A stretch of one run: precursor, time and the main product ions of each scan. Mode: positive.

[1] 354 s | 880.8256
INTENSE, above 33% of base peak: m/z 200.952
MODERATE, 8-33%: m/z 336.928, 226.952, 158.964, 90.977, 64.978
FAINT, below 8%: m/z 838.327, 679.338, 578.370, 542.578, 362.707, 337.323, 50.059

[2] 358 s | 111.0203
INTENSE, above 33% of base peak: m/z 87.004
MODERATE, 8-33%: m/z 88.004, 77.999
FAINT, below 8%: m/z 97.009, 96.009

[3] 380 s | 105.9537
INTENSE, above 33% of base peak: m/z 97.008, 64.928
MODERATE, 8-33%: m/z 99.003, 95.049, 78.997, 65.941, 60.987
FAINT, below 8%: m/z 88.076, 56.965

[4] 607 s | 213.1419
INTENSE, above 33% of base peak: m/z 213.142, 145.043
MODERATE, 8-33%: m/z 197.111, 195.131, 179.100, 131.027, 129.048
FAINT, below 8%: m/z 118.957, 54.009

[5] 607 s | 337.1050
INTENSE, above 33% of base peak: m/z 337.104
MODERATE, 8-33%: m/z 64.978
FAINT, below 8%: m/z 320.136, 155.852, 151.029

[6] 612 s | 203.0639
INTENSE, above 33% of base peak: m/z 131.974, 113.964
MODERATE, 8-33%: m/z 72.937
FAINT, below 8%: m/z 154.990

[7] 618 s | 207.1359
INTENSE, above 33% of base peak: m/z 115.964
MODERATE, 8-33%: m/z 133.975, 84.960
FAINT, below 8%: m/z 207.137, 184.002, 165.991, 149.060, 116.972

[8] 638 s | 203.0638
INTENSE, above 33% of base peak: m/z 203.064
MODERATE, 8-33%: m/z 129.979, 111.968
FAINT, below 8%: m/z 93.003, 92.993, 56.959

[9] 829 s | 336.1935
INTENSE, above 33% of base peak: m/z 336.193, 64.978
MODERATE, 8-33%: m/z 107.061
FAINT, below 8%: m/z 230.140, 200.952, 148.087, 80.948

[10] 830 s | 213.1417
INTENSE, above 33% of base peak: m/z 213.142
MODERATE, 8-33%: m/z 197.111, 195.131, 145.043, 129.048
FAINT, below 8%: m/z 179.100, 108.958, 76.959, 54.892

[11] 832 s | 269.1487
INTENSE, above 33% of base peak: m/z 269.149
MODERATE, 8-33%: m/z 228.122, 64.978
FAINT, below 8%: m/z 133.982

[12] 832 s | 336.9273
INTENSE, above 33% of base peak: m/z 64.978
MODERATE, 8-33%: m/z 200.952

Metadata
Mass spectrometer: Q Exactive
This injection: run type: blank; method: C18 reversed-phase, positive mode, Q Exactive DDA
Project: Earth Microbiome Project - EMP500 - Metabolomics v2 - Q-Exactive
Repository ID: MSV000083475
